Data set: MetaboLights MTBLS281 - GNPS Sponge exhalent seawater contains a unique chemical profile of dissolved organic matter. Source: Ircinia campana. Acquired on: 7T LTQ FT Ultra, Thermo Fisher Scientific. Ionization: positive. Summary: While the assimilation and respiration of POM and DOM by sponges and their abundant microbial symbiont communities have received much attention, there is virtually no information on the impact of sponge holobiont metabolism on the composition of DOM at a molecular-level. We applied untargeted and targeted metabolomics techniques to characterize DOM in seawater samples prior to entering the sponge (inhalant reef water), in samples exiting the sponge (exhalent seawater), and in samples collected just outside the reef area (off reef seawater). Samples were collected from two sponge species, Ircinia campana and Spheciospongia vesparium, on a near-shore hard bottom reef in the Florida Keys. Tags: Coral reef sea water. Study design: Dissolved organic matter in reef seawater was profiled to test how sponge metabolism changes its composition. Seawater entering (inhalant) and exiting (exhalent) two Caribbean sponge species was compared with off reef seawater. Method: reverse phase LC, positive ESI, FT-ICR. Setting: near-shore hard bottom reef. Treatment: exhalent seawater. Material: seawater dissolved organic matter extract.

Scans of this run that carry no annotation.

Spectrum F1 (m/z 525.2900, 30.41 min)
strong (>30%): 481.4125 482.1794 507.2170 508.2024
medium (5-30%): 271.0989 273.1313 336.1915 352.1786 361.0828 368.1958 387.4515 392.8729 399.4438 401.2822 403.4230 404.3250 407.3297 408.8551 427.3048 437.2675 439.3340 443.5304 444.4388 453.1398 463.8526 465.0565 475.1847 479.0529 480.2621 484.0506 489.2254 495.0521 496.0062 497.3925 504.4276 506.2142

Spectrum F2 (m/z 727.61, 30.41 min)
strong (>30%): 304.3398 349.1512 384.3035 390.4811 399.0304 419.2047 433.3748 460.1062 471.2675 497.5408 581.3214 589.4579 599.3261 600.4397 623.6590 632.3477 659.0668 683.3198 684.3662 696.4616 709.3287
medium (5-30%): 243.2279 252.0412 409.0274 423.4451 431.1169 491.1281 551.0886 559.2930 595.4948 597.2802 629.1952 665.5375 680.9122 694.0380 709.9166

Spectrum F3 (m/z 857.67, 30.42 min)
strong (>30%): 725.3235 815.5249
medium (5-30%): 258.9977 265.2059 388.9880 401.1176 444.2106 449.2665 491.3715 499.4012 526.8443 529.5444 533.1510 545.1765 559.3801 569.2946 586.1799 607.4581 624.2048 633.2651 656.0410 707.6900 710.0412 729.7950 757.2689 757.9288 772.5573 777.9176 779.0901 789.0953 797.3709 811.1883 827.2563 835.0173 839.1723 840.3326

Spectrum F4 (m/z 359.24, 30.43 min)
strong (>30%): 331.0788 341.1282 342.1878
medium (5-30%): 199.0789 204.1250 212.0539 215.1908 217.1326 230.0479 234.2031 245.3007 250.2225 257.2234 261.0352 272.1780 275.3182 286.2526 287.2464 291.1347 298.1879 299.3130 299.8448 301.1669 302.1950 313.0633 314.1795 315.2820 316.1339 317.1084 318.2392 323.1746 325.3834 329.2328 332.1959 340.1367 343.0691

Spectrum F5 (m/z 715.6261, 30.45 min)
strong (>30%): 371.2398 381.1587 390.1948 448.1469 480.8763 611.6158 644.4863 648.0380 655.5608 657.3177 669.8636 671.4300 679.9684 697.0690
medium (5-30%): 280.7394 379.3624 380.1564 384.9148 395.4268 452.9904 539.1582 552.4085 558.5695 569.3249 587.1380 595.2451 597.7358 599.6252 610.0336 613.4184 616.4600 619.1673 621.2604 643.5667 653.7455 672.0497

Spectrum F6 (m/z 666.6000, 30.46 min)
strong (>30%): 648.3958
medium (5-30%): 353.3201 359.0377 360.2398 361.0364 384.0637 400.0690 404.2453 476.1923 484.2322 499.0239 505.1889 507.4413 519.3068 522.3361 523.3285 534.5601 544.3999 547.4061 565.2635 584.5715 585.4152 602.2550 607.4332 608.2753 609.2964 611.4283 620.3628 621.0717 623.2062 630.2364 631.6277 634.5278 635.1588 638.4278 649.3952

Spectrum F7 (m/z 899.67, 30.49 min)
strong (>30%): 340.3353 393.2882 439.2515 476.8147 483.7172 489.4073 491.0705 509.3365 579.2912 599.9100 601.4791 653.1699 697.6614 737.4182 776.8345 784.4496 812.2613 818.1937 823.6146 855.4080 881.9177
medium (5-30%): 385.2875 410.2820 493.1448 507.2855 510.3875 547.6106 613.3011 642.9635 684.5834 795.4591 801.1108 825.0000 839.1935 862.9677

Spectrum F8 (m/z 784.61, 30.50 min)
strong (>30%): 310.2234 315.2276 408.0818 417.2550 434.1171 439.4702 483.0207 513.4859 639.1515 684.7573 703.3379 716.1591 737.7990 766.8035
medium (5-30%): 301.1628 320.2266 345.1201 392.3617 414.1118 421.1179 428.2103 443.0360 497.9173 524.1951 529.3378 584.1985 586.1746 615.3786 616.6193 647.3731 657.3702 666.7130 690.4235 702.1984 712.7658 748.2570

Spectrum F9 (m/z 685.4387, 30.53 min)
strong (>30%): 430.0091 521.3011 639.2031 650.1379 667.2524
medium (5-30%): 331.1829 345.2787 355.0569 359.0886 379.3135 417.2843 420.0661 424.0406 451.8618 463.4914 483.5435 491.3921 500.9824 501.7437 509.1653 510.5581 513.5153 526.8062 542.3645 552.0356 554.2634 557.4286 569.4094 621.5583 625.4683 626.6492 641.4285 643.5200 647.7021 649.2919 666.5472

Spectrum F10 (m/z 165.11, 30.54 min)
strong (>30%): 124.0067 148.0767
medium (5-30%): 83.0035 109.0851 121.9013 123.0985 137.0181 147.0477 155.9834
weak (<5%): 82.0813 95.0502 138.1489

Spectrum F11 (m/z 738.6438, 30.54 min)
strong (>30%): 355.1756 419.2366 469.3051 490.4765 531.8655 606.2152 611.2906 677.4911 681.3457 686.1619 692.1519 695.3067 701.9813 703.4907 710.8134 721.2125
medium (5-30%): 303.0589 314.0680 364.3079 371.2523 407.1585 421.0706 425.3213 484.3502 505.2162 518.1606 538.3890 566.9813 576.2578 580.7610 607.4257 637.4808 639.4204 643.3873 666.3476 706.0842

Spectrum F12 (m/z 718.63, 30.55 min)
strong (>30%): 242.0546 313.0493 324.2242 520.4053 542.0772 576.4463 581.7677 593.2238 672.3840 673.1770 673.9454 676.6049 690.9676 700.1182 700.6480 701.3364
medium (5-30%): 334.3119 368.4468 369.9788 391.2570 408.9930 414.2394 446.4841 467.0147 475.2786 526.0033 530.1970 531.2695 547.0944 560.4023 569.5349 620.2844 640.5109 655.8457 670.2341 703.4761

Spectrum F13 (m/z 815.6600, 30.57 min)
strong (>30%): 757.5731 773.1752 815.6555
medium (5-30%): 287.3038 368.2270 385.3405 425.0481 427.1582 452.0719 465.4760 550.7955 580.1370 641.7329 657.4529 679.2463 695.2039 725.2470 733.3121 756.6956 773.8417 775.3739 797.8569 798.4124 799.7274
weak (<5%): 435.3440 534.2256 540.4510 561.4534 567.5367 623.5715 625.3385 672.4473 704.5145 741.3607 755.4282 787.3109

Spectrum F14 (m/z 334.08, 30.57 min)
strong (>30%): 315.1255 316.1455
medium (5-30%): 231.0795 232.0795 248.2083 251.1430 262.2527 271.2130 272.1149 273.1818 277.0578 287.2157 288.2004 289.2823 290.1388 291.1585 305.0945 306.1703 306.8685 317.1988 319.0522 324.8174

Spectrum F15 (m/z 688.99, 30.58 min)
strong (>30%): 217.9129 344.1808 419.1197 508.3804 529.5282 644.4557 670.2532 671.4568
medium (5-30%): 248.1209 288.0811 345.3115 355.1599 368.9261 383.1855 423.2009 429.3575 430.3537 465.3696 467.5590 471.1533 480.5007 489.3086 493.5641 498.4983 521.3126 546.2719 562.5166 568.3304 586.2830 605.5002 607.4728 609.7625 620.2326 626.4876 633.5803 653.3870

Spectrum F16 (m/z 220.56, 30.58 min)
strong (>30%): 161.9438 178.1276 179.0657 202.0451 203.0367 204.1142
medium (5-30%): 110.9751 134.9346 136.0820 136.9654 146.0945 148.0254 149.0868 150.0945 159.0037 160.1351 161.0842 163.1702 164.0477 165.0442 174.1640 175.0574 176.0123 177.2145 180.1293 189.1401 190.1656 191.1618 192.0556 193.0145 205.1297
weak (<5%): 120.8860 132.0903 139.1089 151.1816 207.1180

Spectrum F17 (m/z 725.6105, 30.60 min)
strong (>30%): 431.2036
medium (5-30%): 281.3106 388.2696 412.7289 445.1796 449.2104 473.3356 482.2675 599.8694 679.0115 679.5316 683.3625 707.6057
weak (<5%): 217.2314 274.2404 292.1463 303.2274 346.1443 347.0530 383.4737 411.2722 472.2381 485.4663 501.0678 508.0944 511.2387 542.5763 577.3604 599.2587 611.6531 652.0364 653.6838 657.0733 669.2544 682.0652 684.4531

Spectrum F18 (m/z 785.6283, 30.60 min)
strong (>30%): 683.1620 743.4982
medium (5-30%): 354.1717 389.2304 391.3779 428.2691 430.8069 463.1430 464.1570 473.1559 489.5603 493.4066 513.3529 518.5646 533.2859 535.7831 548.1189 554.8663 573.8292 607.2863 608.2459 613.3461 615.3146 657.3441 675.1650 700.9223 701.4517 703.1848 716.6576 717.7020 719.7006 725.3458 727.5870 747.3628 758.2626 768.1151

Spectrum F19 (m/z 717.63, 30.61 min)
strong (>30%): 341.1884 344.9861 358.9745 383.2459 453.2970 498.0845 501.2222 564.4713 571.6155 577.1644 589.4724 613.3182 617.3126 657.9373 672.3984 673.1366 679.3887 687.6792 699.0750 699.5924
medium (5-30%): 318.9980 353.1817 371.1098 375.1759 402.2657 411.3158 423.3609 440.3686 529.0720 548.3616 579.0068 596.3608 603.0922 653.7548 659.6154 671.6976

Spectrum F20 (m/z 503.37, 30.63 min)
strong (>30%): 487.2017
medium (5-30%): 193.0775 207.0485 323.0696 324.2234 331.1765 349.2682 352.2039 358.0412 401.2988 423.1052 441.1832 442.9749 444.0646 445.1970 457.0048 459.3237 461.1267 467.2600 468.2972 473.2877 475.2988 476.3996 485.1834 486.1464
weak (<5%): 248.8289 267.1424 300.1122 301.2440 353.0977 372.1980 372.9497 375.1331 376.9120 418.1459 480.3733

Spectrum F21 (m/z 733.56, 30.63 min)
strong (>30%): 331.2170 397.1786 409.2597 417.1362 487.0613 499.2054 505.5323 563.4318 564.2242 602.4119 603.1295 617.2999 623.3083 629.3911 632.1253 652.4843 670.4672 671.3936 694.3433 699.5610 715.0366 715.5497
medium (5-30%): 269.0507 381.1949 428.1074 439.1562 489.1092 521.1236 604.9461 606.4864 637.2610 675.2907 686.7955 689.3341 697.2813 703.1180

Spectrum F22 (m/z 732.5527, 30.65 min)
strong (>30%): 424.3383 469.2036 495.9214 566.0735 577.3279 602.4073 616.5660 639.2175 659.3769 695.9238 704.1584 713.9966 714.5498
medium (5-30%): 316.0390 333.9790 359.1190 374.2408 390.3989 425.0678 466.0280 466.6704 474.3952 478.1673 509.5391 529.0901 554.9982 567.5858 596.4960 597.2577 604.2845 656.1490 662.3272 664.1177 672.2805 697.6727 715.1557

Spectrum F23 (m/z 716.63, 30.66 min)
strong (>30%): 628.1959 656.3544 657.5313 673.6199 680.7080 698.2729
medium (5-30%): 327.2682 372.0717 383.4053 392.2853 393.1517 403.2053 406.3358 423.1707 453.2792 477.2371 509.8652 512.9515 513.9112 519.1725 523.3324 530.0344 569.6811 580.1827 586.5304 607.5871 612.8561 614.4736 618.4888 632.4664 644.3297 645.1687 654.3646 674.2554 690.3193 699.2142

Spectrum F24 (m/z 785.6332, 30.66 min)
strong (>30%): 463.1982 490.2275 663.3582 668.5740 684.1402 701.4219 715.0745 744.5508
medium (5-30%): 238.0901 328.9156 339.2375 365.2041 365.8748 420.4949 429.1713 436.1535 454.3067 476.1634 478.2438 482.9277 514.8145 515.4761 582.1973 634.3262 650.8563 670.6212 683.2835 702.4518 726.4102 739.0316 741.4126 742.4436 743.7474 751.0956 768.4042 776.8408

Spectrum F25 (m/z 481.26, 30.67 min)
strong (>30%): 393.1988 421.2403 436.2126 437.0521 449.1877 452.3406 453.3659 454.1634 462.2739 463.2533 464.0773
medium (5-30%): 236.2001 257.2254 281.2089 292.2975 323.2570 340.2597 345.0456 359.6560 381.2476 392.3254 396.1479 399.7182 404.1219 408.3005 413.2503 419.2506 420.2288 435.3584 438.3444 439.2593 440.0652 445.3327 446.2725 450.2923 450.9843

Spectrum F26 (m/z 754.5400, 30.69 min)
strong (>30%): 695.4050
medium (5-30%): 261.9972 267.0694 325.3239 404.4259 405.1639 407.3733 408.3478 415.3403 436.1254 450.3785 466.2552 487.3448 495.0359 503.3196 549.5278 571.3724 592.0817 627.2196 694.5078 708.0319 708.5595 736.1987 737.0511
weak (<5%): 342.9765 435.2548 478.3362 550.4803 652.4155 667.0295 669.3149 684.3279 686.3965 696.3781 716.1713 722.6513

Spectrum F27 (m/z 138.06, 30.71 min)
strong (>30%): 96.0532 96.9454 109.9465 110.9664
medium (5-30%): 55.9060 68.9526 69.9057 80.9472 94.9675 106.0929 120.1528 121.1276 130.0717
weak (<5%): 81.9585 84.0476 97.8610 113.1201 117.1247 122.0328

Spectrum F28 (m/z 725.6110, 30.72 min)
strong (>30%): 430.9299 432.2713 473.1450 708.2338
medium (5-30%): 335.1457 381.0622 385.9032 388.0651 393.2260 397.1118 438.2574 446.1490 447.1736 449.8934 471.7609 493.1844 499.1397 512.1286 543.2776 570.1708 580.3669 581.3798 582.8886 609.5016 626.4444 627.2184 629.2258 640.7288 641.7949 655.2593 658.5934 664.1325 666.5713 680.0864 680.5994 681.1033

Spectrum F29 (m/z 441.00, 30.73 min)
strong (>30%): 397.1822 422.1620 423.2623
medium (5-30%): 210.9318 231.2350 294.2321 295.2447 299.1830 305.3341 310.1807 312.1021 325.0996 330.1639 343.1635 345.1786 351.2769 356.1076 367.3244 368.2684 369.0578 378.1268 379.0525 380.2487 381.2184 382.0901 385.0870 394.2748 395.1388 396.2271 398.1248 399.2172 405.0162 408.3328 412.2614 413.2421 424.1515

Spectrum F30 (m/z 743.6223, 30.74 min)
strong (>30%): 463.3617 469.2092 489.3220 496.4118 562.3854 592.3326 615.2080 677.5084 683.2024 705.1829 707.9103 725.3741 727.5889
medium (5-30%): 324.9865 332.7837 336.8315 359.2474 364.1693 388.3477 392.8775 439.2638 487.0674 524.9294 585.4218 593.7624 617.4542 624.3862 631.1446 639.5944 640.3466 653.8474 674.7508 681.5585 700.9255 701.5236 726.6466

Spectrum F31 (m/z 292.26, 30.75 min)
strong (>30%): 219.1428 274.0716
medium (5-30%): 233.1457 246.1413 248.2455 264.1974 275.0659
weak (<5%): 162.0466 163.1281 172.7999 176.9402 189.8377 205.0369 206.0510 207.1836 214.1265 220.2055 221.2124 221.8919 229.1989 231.1178 232.0786 234.1687 237.0945 247.1008 249.0650 250.0714 251.0656 255.9508 260.1127 262.1310 263.2895 265.1114 276.1668 277.1035 278.0620

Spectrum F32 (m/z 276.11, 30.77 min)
strong (>30%): 258.0980
medium (5-30%): 150.1151 161.1604 164.1360 176.0363 186.1308 188.0858 190.2250 192.1722 201.9644 204.1102 215.1226 216.1571 217.0276 218.1019 219.0229 219.9626 230.1249 231.1166 232.1052 233.0923 234.0767 240.1952 243.1499 244.2126 245.1313 247.2400 248.0323 249.1020 257.2195 259.2148 261.1942
weak (<5%): 159.1748 174.0915 190.9849 235.1834

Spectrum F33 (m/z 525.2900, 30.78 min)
strong (>30%): 479.1932 498.0979 507.3027
medium (5-30%): 196.1302 251.1726 260.0904 299.2609 332.2069 346.2989 349.1785 356.1585 362.4313 363.1340 365.0803 371.0084 381.1473 406.1677 420.3350 421.0920 430.6583 431.4257 440.3961 449.1627 463.2123 465.0665 467.2537 469.2412 480.0408 481.1525 482.1802 484.2716 487.2671 489.1738 496.4240 506.4565 508.2054

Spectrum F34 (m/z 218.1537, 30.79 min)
strong (>30%): 174.1800 175.9892 177.0321 190.0183 200.0711 201.0629
medium (5-30%): 125.9490 134.0325 134.9911 136.0182 137.0795 147.1268 158.9819 160.0078 161.0597 162.0287 163.1917 167.9117 172.0884 173.1233 175.0363 182.0128 187.1001 188.1035 189.1027 190.9480 196.9576 203.2123 204.0683
weak (<5%): 109.0466 144.0299 146.0823 158.0227 178.0287 199.0829 208.8664

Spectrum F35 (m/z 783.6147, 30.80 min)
strong (>30%): 765.4856
medium (5-30%): 235.0328 361.0029 367.3148 372.8664 375.1530 379.6551 388.4089 414.1958 419.0398 439.2673 451.5377 452.3782 454.1176 459.3378 468.1495 505.3342 543.3719 584.5330 595.9591 607.5828 609.7338 612.4489 646.2861 653.5345 655.4487 664.0821 712.5015 720.5005 721.3830 722.9031 723.6995 740.2844 744.9968 751.1273 762.8414

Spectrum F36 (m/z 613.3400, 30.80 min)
strong (>30%): 595.2368 596.3795
medium (5-30%): 255.0005 274.9924 292.2599 311.2846 333.2420 339.2753 359.0122 364.4043 391.2339 407.1530 453.2809 454.4443 471.1304 473.1534 483.1006 484.2146 486.3882 503.1523 527.2976 540.4869 543.3227 545.2432 551.1484 555.0753 567.3223 568.9973 570.3319 577.3150 582.1349 583.5054 584.4207 585.1873 585.7866 586.4832

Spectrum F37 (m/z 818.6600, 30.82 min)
strong (>30%): 470.2259 530.3315 565.6089 628.0719 653.0097 657.7434 738.4723 760.2919 776.1896 799.9808 800.6147
medium (5-30%): 284.1701 343.3615 359.9286 377.2054 391.3173 440.3782 445.0720 466.9775 480.9223 482.9512 490.5732 508.5421 512.2050 522.2492 526.5496 600.9440 605.1184 635.7487 675.6562 686.0927 750.9541 756.7519 772.7245 775.0682 791.3631

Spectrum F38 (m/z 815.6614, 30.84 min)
strong (>30%): 758.1938 774.3701
medium (5-30%): 292.1505 299.1165 388.3049 399.1491 452.2176 454.1338 455.1382 462.7325 478.2627 501.2001 509.1137 519.2800 520.3663 528.3741 561.2861 628.3357 633.4178 640.3633 666.4122 670.2872 676.3360 690.4218 725.8980 726.5344 729.4871 758.6953 770.0438 798.1028 798.9135 800.4855
weak (<5%): 406.9631 441.2097 486.3026 677.1200

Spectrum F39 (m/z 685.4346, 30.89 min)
strong (>30%): 495.0582 509.0009 525.3987 639.1319 641.2886 667.3340 668.5021
medium (5-30%): 215.9500 282.1056 307.3206 333.2427 351.0479 372.2302 372.7500 385.1187 390.2295 419.2780 425.2150 435.2917 454.3633 481.1541 482.5459 483.2221 498.5654 524.5436 528.4075 538.3022 542.2365 557.5555 605.1436 625.2233 626.2217 627.3551 640.3787 657.2669 666.6347

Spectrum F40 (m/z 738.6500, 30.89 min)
strong (>30%): 313.0461 331.3869 368.2225 390.3226 398.2108 405.2491 409.2628 415.3979 516.8106 526.2693 540.4097 541.0160 565.2822 569.1985 585.3988 593.2178 627.3598 637.6066 658.0208 665.4803 670.1898 670.9941 681.9265 692.2244 694.0397 695.3995 697.4688 709.5664 710.3578
medium (5-30%): 254.9571 329.3733 403.2328 576.6160 609.4789 680.1518 703.0909
